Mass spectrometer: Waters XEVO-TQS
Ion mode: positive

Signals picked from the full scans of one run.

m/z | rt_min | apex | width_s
117.857 | 20.13 | 4.4e6 | 57
165.298 | 20.13 | 4.4e6 | 25
200.189 | 20.13 | 4.2e6 | 25
304.988 | 20.13 | 3.7e6 | 16
251.661 | 20.13 | 3.5e6 | 28
207.296 | 20.18 | 4.1e6 | 82
276.052 | 20.18 | 3.7e6 | 32
242.698 | 20.18 | 3.6e6 | 66
98.009 | 20.18 | 3.5e6 | 38
223.941 | 20.18 | 3.4e6 | 28
182.648 | 20.18 | 3.3e6 | 16
170.996 | 20.18 | 3.2e6 | 25
304.220 | 20.23 | 5.0e6 | 187
118.241 | 20.23 | 5.0e6 | 155
201.918 | 20.23 | 4.7e6 | 76
164.786 | 20.23 | 4.3e6 | 92
363.883 | 20.23 | 4.0e6 | 57
154.222 | 20.23 | 3.6e6 | 28
148.652 | 20.34 | 6.2e6 | 316
167.603 | 20.34 | 5.8e6 | 60
295.065 | 20.34 | 4.9e6 | 22
154.030 | 20.34 | 4.2e6 | 92
345.574 | 20.34 | 3.6e6 | 41
225.221 | 20.34 | 3.5e6 | 19
190.906 | 20.34 | 3.5e6 | 22
346.406 | 20.39 | 4.4e6 | 25
126.180 | 20.39 | 4.0e6 | 38
81.747 | 20.39 | 3.3e6 | 22
207.872 | 20.44 | 4.3e6 | 89
240.970 | 20.44 | 3.8e6 | 38
294.937 | 20.44 | 3.2e6 | 25
346.342 | 20.50 | 4.9e6 | 92
208.064 | 20.50 | 4.5e6 | 57
139.177 | 20.50 | 4.3e6 | 70
205.311 | 20.50 | 4.1e6 | 38
157.551 | 20.50 | 4.0e6 | 66
191.098 | 20.50 | 3.6e6 | 104
208.768 | 20.50 | 3.4e6 | 28
194.812 | 20.55 | 4.9e6 | 28
117.985 | 20.55 | 3.7e6 | 25
333.091 | 20.60 | 4.2e6 | 66
276.244 | 20.60 | 4.1e6 | 16
140.393 | 20.60 | 4.1e6 | 35
247.692 | 20.60 | 4.1e6 | 174
246.347 | 20.60 | 3.9e6 | 41
336.740 | 20.60 | 3.3e6 | 35
227.846 | 20.65 | 4.7e6 | 82
251.917 | 20.65 | 4.7e6 | 57
207.808 | 20.65 | 4.7e6 | 35
227.270 | 20.65 | 4.3e6 | 54
141.866 | 20.65 | 4.1e6 | 28
211.265 | 20.71 | 6.1e6 | 47
304.092 | 20.71 | 5.7e6 | 177
228.166 | 20.71 | 5.1e6 | 16
118.049 | 20.71 | 4.6e6 | 44
124.643 | 20.71 | 4.6e6 | 25
171.124 | 20.71 | 4.5e6 | 95
165.298 | 20.71 | 4.1e6 | 28
202.302 | 20.71 | 4.0e6 | 60
138.921 | 20.76 | 5.2e6 | 120
228.230 | 20.76 | 4.4e6 | 41
126.052 | 20.76 | 4.4e6 | 16
190.970 | 20.76 | 4.3e6 | 82
153.966 | 20.76 | 4.3e6 | 22
208.128 | 20.76 | 4.1e6 | 57
163.313 | 20.76 | 3.9e6 | 32
210.048 | 20.81 | 5.9e6 | 234
209.024 | 20.81 | 5.3e6 | 73
194.940 | 20.81 | 4.7e6 | 63
199.869 | 20.81 | 4.4e6 | 25
171.060 | 20.81 | 3.7e6 | 25
195.068 | 20.92 | 5.0e6 | 76
209.280 | 20.92 | 4.4e6 | 54
295.129 | 20.92 | 4.2e6 | 32
295.001 | 20.92 | 4.0e6 | 47
199.933 | 20.92 | 4.0e6 | 35
222.852 | 20.92 | 3.9e6 | 25
224.837 | 20.92 | 3.9e6 | 54
211.905 | 20.92 | 3.6e6 | 32
166.642 | 20.97 | 5.5e6 | 25
138.792 | 20.97 | 5.0e6 | 142
184.696 | 20.97 | 4.5e6 | 168
153.902 | 20.97 | 3.7e6 | 25
304.156 | 21.02 | 6.5e6 | 202
207.936 | 21.02 | 5.5e6 | 47
204.607 | 21.02 | 4.0e6 | 19
139.497 | 21.02 | 3.5e6 | 28
363.947 | 21.02 | 3.4e6 | 16
202.174 | 21.08 | 5.1e6 | 136
364.203 | 21.08 | 3.7e6 | 38
141.930 | 21.08 | 3.4e6 | 19
208.192 | 21.13 | 5.1e6 | 25
124.451 | 21.13 | 4.8e6 | 35
247.628 | 21.13 | 4.6e6 | 101
224.901 | 21.18 | 5.4e6 | 79
142.186 | 21.18 | 4.4e6 | 25
153.966 | 21.18 | 4.4e6 | 16
223.813 | 21.18 | 4.0e6 | 25
211.969 | 21.18 | 4.0e6 | 38
137.960 | 21.18 | 3.8e6 | 28
